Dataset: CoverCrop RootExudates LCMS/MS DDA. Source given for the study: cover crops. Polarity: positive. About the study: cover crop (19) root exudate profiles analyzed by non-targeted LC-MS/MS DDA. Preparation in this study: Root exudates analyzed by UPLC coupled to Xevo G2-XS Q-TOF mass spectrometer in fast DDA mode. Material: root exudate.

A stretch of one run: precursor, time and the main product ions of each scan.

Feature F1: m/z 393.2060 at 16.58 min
(102.059,12);
(185.038,12);
(234.848,13);
(248.164,8);
(249.952,14);
(282.876,49);
(284.127,13);
(291.846,14);
(293.816,21);
(310.844,19);
(310.866,84);
(310.881,100);
(311.835,42);
(312.834,34);
(334.845,47);
(334.862,21);
(352.248,10);
(393.206,69)

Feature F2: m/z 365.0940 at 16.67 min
(119.092,7);
(137.956,7);
(137.966,6);
(196.922,7);
(203.061,16);
(231.864,6);
(236.858,7);
(244.885,7);
(257.945,7);
(282.840,6);
(282.871,6);
(282.880,11);
(282.908,6);
(305.894,100);
(306.827,16);
(325.161,9);
(353.813,7);
(356.741,11)

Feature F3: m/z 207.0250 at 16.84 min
(84.961,100);
(98.935,2);
(98.962,2);
(104.958,2);
(104.964,4);
(120.948,4);
(120.956,12);
(121.031,18);
(122.970,3);
(138.964,5);
(148.949,9);
(149.019,5);
(149.027,12);
(166.963,2);
(167.043,5);
(191.064,3);
(194.124,2)

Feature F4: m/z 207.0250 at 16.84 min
(79.056,4);
(84.960,100);
(94.036,3);
(104.960,6);
(120.943,3);
(120.957,9);
(121.027,9);
(121.034,10);
(126.060,6);
(130.899,4);
(131.081,3);
(134.040,3);
(138.962,10);
(138.971,4);
(148.949,3);
(149.023,9);
(149.031,6);
(166.973,4)
